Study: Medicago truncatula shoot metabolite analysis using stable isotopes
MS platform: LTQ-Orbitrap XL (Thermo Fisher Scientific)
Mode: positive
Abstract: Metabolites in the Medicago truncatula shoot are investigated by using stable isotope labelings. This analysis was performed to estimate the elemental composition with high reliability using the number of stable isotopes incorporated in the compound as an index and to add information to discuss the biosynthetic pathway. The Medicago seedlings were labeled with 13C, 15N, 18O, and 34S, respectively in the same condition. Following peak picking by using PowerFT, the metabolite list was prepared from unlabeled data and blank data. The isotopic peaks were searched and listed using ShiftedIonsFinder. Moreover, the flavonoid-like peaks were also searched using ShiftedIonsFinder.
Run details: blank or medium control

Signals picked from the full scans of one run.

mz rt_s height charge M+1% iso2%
506.297 2306 2.2e4 - - -
341.233 2306 1.5e4 - - -
423.200 2306 1.2e4 - - -
361.277 2308 2.5e4 - - -
460.291 2308 1.7e4 - - -
591.300 2308 1.6e4 - - -
123.092 2308 1.4e4 - - -
419.190 2308 1.2e4 - - -
285.206 2310 3.7e4 - - -
307.188 2310 2.6e4 - - -
183.102 2310 1.8e4 - - -
337.274 2310 1.7e4 - - -
596.365 2310 1.3e4 - - -
411.200 2310 1.3e4 - - -
265.217 2313 2.4e4 - - -
269.173 2313 2.3e4 - - -
264.217 2313 2.1e4 - - -
200.350 2313 1.9e4 - - -
302.152 2313 1.7e4 - - -
215.127 2313 1.6e4 - - -
578.355 2313 1.5e4 - - -
351.178 2313 1.2e4 - - -
434.276 2315 2.7e4 - - -
414.758 2315 2.6e4 - - -
399.770 2315 2.4e4 - - -
448.291 2315 2.2e4 - - -
406.749 2315 2.1e4 - - -
253.180 2315 1.7e4 - - -
309.207 2315 1.6e4 - - -
267.196 2315 1.5e4 - - -
403.233 2315 1.4e4 - - -
284.147 2315 1.3e4 - - -
389.236 2315 1.3e4 - - -
197.118 2315 1.2e4 - - -
619.398 2315 1.2e4 - - -
109.101 2315 1.1e4 - - -
492.318 2317 1.8e4 - - -
485.288 2317 1.6e4 - - -
139.076 2317 1.4e4 - - -
467.226 2317 1.1e4 - - -
371.226 2317 1.0e4 - - -
524.308 2319 2.3e4 - - -
330.264 2319 2.0e4 - - -
350.218 2319 1.8e4 - - -
746.506 2319 1.6e4 - - -
485.237 2319 1.3e4 - - -
226.657 2321 2.5e4 - - -
257.194 2321 1.8e4 - - -
606.386 2321 1.5e4 - - -
508.313 2323 1.8e4 - - -
339.142 2323 1.1e4 - - -
722.497 2323 1.1e4 - - -
249.109 2325 2.4e4 - - -
672.469 2325 1.5e4 - - -
367.176 2328 3.8e4 - - -
349.165 2328 3.8e4 - - -
464.286 2328 2.9e4 - - -
412.234 2328 2.4e4 - - -
285.170 2328 1.2e4 - - -
378.241 2330 1.6e4 - - -
271.154 2330 1.4e4 - - -
121.101 2330 1.3e4 - - -
155.143 2330 1.1e4 - - -
462.271 2332 2.0e4 - - -
281.296 2334 3.9e4 - - -
438.270 2334 3.1e4 - - -
476.286 2334 2.6e4 - - -
823.554 2334 1.4e4 - - -
462.307 2334 1.3e4 - - -
760.440 2334 1.1e4 - - -
620.365 2336 2.5e4 - - -
200.353 2336 2.0e4 - - -
481.242 2336 1.8e4 - - -
352.197 2336 1.8e4 - - -
580.334 2336 1.7e4 - - -
490.302 2336 1.6e4 - - -
242.100 2336 1.6e4 - - -
272.151 2336 1.6e4 - - -
367.209 2336 1.5e4 - - -
645.311 2336 1.5e4 - - -
531.279 2336 1.3e4 - - -
339.142 2336 1.3e4 - - -
601.349 2336 1.1e4 - - -
786.588 2338 2.5e4 - - -
778.538 2338 1.4e4 - - -
851.549 2338 1.4e4 - - -
415.249 2338 1.4e4 - - -
139.076 2338 1.4e4 - - -
154.990 2338 1.3e4 - - -
613.321 2338 1.2e4 - - -
269.175 2338 1.2e4 - - -
168.016 2338 1.2e4 - - -
399.767 2340 2.6e4 - - -
568.334 2340 2.5e4 - - -
165.114 2340 1.8e4 - - -
327.217 2340 1.4e4 - - -
348.239 2340 1.2e4 - - -
706.475 2340 1.0e4 - - -
363.293 2342 2.6e4 - - -
764.545 2342 2.0e4 - - -
787.481 2342 1.8e4 - - -
414.238 2342 1.6e4 - - -
404.229 2342 1.6e4 - - -
368.218 2342 1.4e4 - - -
813.621 2342 1.4e4 - - -
446.276 2342 1.3e4 - - -
374.218 2344 1.9e4 - - -
215.127 2344 1.2e4 - - -
808.573 2347 1.3e4 - - -
139.018 2347 1.2e4 - - -
731.487 2349 1.6e4 - - -
193.974 2349 1.4e4 - - -
437.215 2349 1.2e4 - - -
758.598 2351 2.2e4 - - -
910.530 2351 2.0e4 - - -
143.107 2351 1.6e4 - - -
782.551 2351 1.5e4 - - -
288.236 2351 1.4e4 - - -
255.232 2351 1.3e4 - - -
470.261 2351 1.1e4 - - -
717.436 2353 1.6e4 - - -
423.200 2353 1.2e4 - - -
394.299 2355 2.3e4 - - -
482.261 2355 1.6e4 - - -
562.323 2355 1.5e4 - - -
569.382 2355 1.3e4 - - -
504.281 2355 1.3e4 - - -
483.221 2355 1.3e4 - - -
678.472 2355 1.3e4 - - -
197.118 2355 1.2e4 - - -
406.281 2355 1.1e4 - - -
768.566 2357 2.0e4 - - -
478.266 2357 1.8e4 - - -
591.300 2357 1.8e4 - - -
512.307 2357 1.6e4 - - -
267.269 2357 1.5e4 - - -
409.220 2357 1.3e4 - - -
842.524 2357 1.3e4 - - -
605.279 2359 2.8e4 - - -
536.308 2359 2.1e4 - - -
595.362 2359 1.9e4 - - -
197.081 2359 1.7e4 - - -
513.232 2359 1.6e4 - - -
422.258 2359 1.6e4 - - -
369.153 2359 1.4e4 - - -
389.236 2359 1.3e4 - - -
719.487 2359 1.2e4 - - -
188.648 2359 1.2e4 - - -
485.237 2359 1.2e4 - - -
539.284 2359 1.2e4 - - -
607.295 2359 1.0e4 - - -
494.297 2361 4.1e4 - - -
607.362 2361 3.3e4 - - -
155.107 2361 2.1e4 - - -
738.506 2361 2.0e4 - - -
600.324 2361 1.7e4 - - -
758.548 2361 1.7e4 - - -
622.344 2361 1.6e4 - - -
727.455 2361 1.4e4 - - -
351.178 2361 1.3e4 - - -
467.226 2361 1.0e4 - - -
393.241 2363 3.9e4 - - -
873.481 2363 1.9e4 - - -
575.285 2363 1.8e4 - - -
183.102 2363 1.7e4 - - -
302.197 2363 1.2e4 - - -
492.318 2363 1.1e4 - - -
272.222 2365 2.5e4 - - -
277.178 2365 1.8e4 - - -
302.153 2365 1.6e4 - - -
309.207 2365 1.4e4 - - -
534.328 2367 2.0e4 - - -
279.127 2367 1.4e4 - - -
399.770 2369 2.1e4 - - -
388.234 2371 1.5e4 - - -
532.246 2371 1.3e4 - - -
532.313 2371 1.3e4 - - -
137.133 2371 1.3e4 - - -
613.321 2371 1.1e4 - - -
413.267 2373 1.7e4 - - -
574.492 2373 1.3e4 - - -
412.272 2373 1.1e4 - - -
314.270 2376 2.2e4 - - -
101.060 2376 1.8e4 - - -
112.018 2376 1.6e4 - - -
422.239 2376 1.5e4 - - -
688.420 2376 1.5e4 - - -
748.512 2376 1.4e4 - - -
787.481 2376 1.4e4 - - -
378.241 2376 1.4e4 - - -
706.475 2376 1.4e4 - - -
330.264 2376 1.3e4 - - -
820.535 2376 1.2e4 - - -
554.318 2378 2.0e4 - - -
760.514 2378 1.5e4 - - -
402.249 2378 1.5e4 - - -
458.279 2378 1.5e4 - - -
387.200 2378 1.5e4 - - -
770.571 2378 1.4e4 - - -
801.422 2378 1.4e4 - - -
808.573 2378 1.3e4 - - -
285.225 2378 1.2e4 - - -
374.291 2380 2.2e4 - - -
316.285 2380 1.6e4 - - -
813.546 2380 1.5e4 - - -
638.376 2380 1.4e4 - - -
541.263 2380 1.0e4 - - -
149.024 2382 2.1e4 - - -
343.248 2382 1.5e4 - - -
288.236 2382 1.4e4 - - -
551.335 2384 3.0e4 - - -
344.244 2384 2.0e4 - - -
758.539 2384 1.7e4 - - -
351.178 2384 1.6e4 - - -
813.622 2384 1.6e4 - - -
345.264 2384 1.3e4 - - -
179.107 2386 4.0e4 - - -
584.329 2386 2.0e4 - - -
377.292 2386 1.6e4 - - -
350.218 2386 1.3e4 - - -
171.102 2386 1.0e4 - - -
295.191 2388 3.9e4 - - -
788.607 2388 1.2e4 - - -
392.265 2388 1.2e4 - - -
331.321 2388 1.1e4 - - -
379.228 2390 1.7e4 - - -
636.390 2390 1.5e4 - - -
709.482 2390 1.5e4 - - -
528.303 2390 1.1e4 - - -
431.256 2390 1.1e4 - - -
583.381 2392 3.0e4 - - -
200.357 2392 2.1e4 - - -
477.232 2392 1.7e4 - - -
460.291 2392 1.5e4 - - -
727.455 2392 1.4e4 - - -
327.217 2392 1.3e4 - - -
125.096 2392 1.3e4 - - -
310.238 2394 2.4e4 - - -
547.274 2394 1.9e4 - - -
111.081 2394 1.8e4 - - -
212.632 2394 1.6e4 - - -
363.221 2394 1.5e4 - - -
253.217 2394 1.5e4 - - -
362.254 2394 1.5e4 - - -
242.100 2394 1.4e4 - - -
601.284 2394 1.3e4 - - -
409.221 2394 1.2e4 - - -
622.345 2394 1.1e4 - - -
179.071 2394 1.1e4 - - -
458.209 2396 1.7e4 - - -
468.281 2396 1.6e4 - - -
808.573 2396 1.4e4 - - -
293.212 2398 2.3e4 - - -
624.360 2398 1.9e4 - - -
284.147 2398 1.6e4 - - -
323.147 2398 1.6e4 - - -
415.259 2398 1.6e4 - - -
553.263 2398 1.6e4 - - -
195.123 2398 1.5e4 - - -
719.487 2398 1.5e4 - - -
608.394 2398 1.4e4 - - -
188.607 2398 1.3e4 - - -
497.273 2398 1.3e4 - - -
153.091 2398 1.2e4 - - -
480.281 2402 2.9e4 - - -
732.556 2402 1.6e4 - - -
457.242 2402 1.5e4 - - -
246.669 2402 1.4e4 - - -
601.349 2402 1.1e4 - - -
271.209 2404 1.8e4 - - -
458.279 2404 1.4e4 - - -
647.393 2404 1.2e4 - - -
838.545 2406 1.5e4 - - -
403.234 2406 1.4e4 - - -
800.583 2406 1.2e4 - - -
824.567 2408 2.3e4 - - -
236.144 2408 1.5e4 - - -
123.092 2408 1.4e4 - - -
137.133 2408 1.4e4 - - -
215.127 2408 1.3e4 - - -
587.305 2408 1.3e4 - - -
619.311 2410 2.8e4 - - -
446.276 2410 1.6e4 - - -
306.192 2410 1.6e4 - - -
590.355 2410 1.5e4 - - -
606.350 2410 1.5e4 - - -
678.472 2410 1.5e4 - - -
578.318 2410 1.3e4 - - -
541.263 2410 1.2e4 - - -
758.542 2412 2.4e4 - - -
314.269 2412 2.2e4 - - -
758.612 2412 1.9e4 - - -
508.313 2412 1.8e4 - - -
188.619 2412 1.7e4 - - -
379.228 2412 1.6e4 - - -
437.258 2412 1.6e4 - - -
706.476 2412 1.5e4 - - -
142.977 2412 1.3e4 - - -
730.503 2412 1.3e4 - - -
520.341 2414 2.5e4 - - -
445.241 2414 2.1e4 - - -
631.331 2414 1.5e4 - - -
619.398 2414 1.5e4 - - -
109.101 2414 1.3e4 - - -
388.270 2414 1.3e4 - - -
610.345 2414 1.2e4 - - -
293.212 2416 1.7e4 - - -
810.603 2416 1.5e4 - - -
367.210 2418 2.0e4 - - -
490.302 2418 1.7e4 - - -
469.205 2418 1.6e4 - - -
214.647 2418 1.6e4 - - -
284.147 2418 1.3e4 - - -
588.337 2418 1.3e4 - - -
188.647 2418 1.2e4 - - -
483.221 2418 1.1e4 - - -
332.220 2420 3.0e4 - - -
374.218 2420 1.7e4 - - -
574.492 2422 1.4e4 - - -
302.197 2422 1.1e4 - - -
302.153 2424 2.1e4 - - -
513.232 2424 1.7e4 - - -
333.204 2424 1.6e4 - - -
782.592 2424 1.3e4 - - -
617.258 2426 3.0e4 - - -
564.339 2426 1.6e4 - - -
381.237 2426 1.5e4 - - -
613.321 2426 1.2e4 - - -
512.250 2428 3.4e4 - - -
723.482 2428 3.1e4 - - -
411.770 2428 3.0e4 - - -
635.393 2428 1.5e4 - - -
709.482 2428 1.4e4 - - -
285.225 2428 1.4e4 - - -
142.977 2428 1.3e4 - - -
179.107 2428 1.2e4 - - -
460.291 2433 1.9e4 - - -
377.292 2433 1.8e4 - - -
520.313 2433 1.6e4 - - -
806.570 2433 1.3e4 - - -
352.197 2433 1.3e4 - - -
179.071 2433 1.2e4 - - -
431.257 2433 1.2e4 - - -
735.428 2433 1.1e4 - - -
330.264 2435 2.6e4 - - -
406.749 2435 2.1e4 - - -
468.281 2435 1.9e4 - - -
228.196 2435 1.9e4 - - -
569.382 2435 1.8e4 - - -
235.170 2435 1.5e4 - - -
842.523 2435 1.3e4 - - -
335.220 2437 3.7e4 - - -
550.323 2437 2.5e4 - - -
188.641 2437 1.3e4 - - -
449.267 2439 4.0e4 - - -
390.241 2439 2.5e4 - - -
157.086 2439 2.2e4 - - -
278.191 2439 1.6e4 - - -
171.992 2439 1.5e4 - - -
541.263 2439 1.3e4 - - -
188.603 2439 1.1e4 - - -
332.280 2440 2.2e4 - - -
619.295 2440 1.5e4 - - -
111.081 2440 1.4e4 - - -
399.767 2442 2.3e4 - - -
787.481 2442 1.5e4 - - -
402.249 2442 1.4e4 - - -
501.268 2442 1.4e4 - - -
115.076 2442 1.4e4 - - -
215.127 2442 1.3e4 - - -
250.210 2442 1.3e4 - - -
109.101 2442 1.1e4 - - -
762.506 2444 2.7e4 - - -
200.360 2444 2.2e4 - - -
220.629 2444 1.8e4 - - -
578.354 2444 1.7e4 - - -
266.191 2444 1.6e4 - - -
404.229 2444 1.6e4 - - -
188.614 2444 1.5e4 - - -
327.217 2444 1.4e4 - - -
367.210 2444 1.3e4 - - -
585.619 2444 1.3e4 - - -
627.300 2444 1.3e4 - - -
171.102 2444 1.2e4 - - -
813.547 2444 1.2e4 - - -
706.476 2444 1.2e4 - - -
453.253 2444 1.2e4 - - -
288.254 2446 3.3e4 - - -
758.537 2446 2.4e4 - - -
758.608 2446 1.9e4 - - -
548.308 2446 1.7e4 - - -
521.385 2446 1.3e4 - - -
801.443 2446 1.3e4 - - -
724.486 2446 1.3e4 - - -
188.646 2446 1.1e4 - - -
543.242 2446 1.1e4 - - -
325.256 2448 3.9e4 - - -
910.530 2448 1.9e4 - - -
645.310 2448 1.6e4 - - -
415.259 2448 1.5e4 - - -
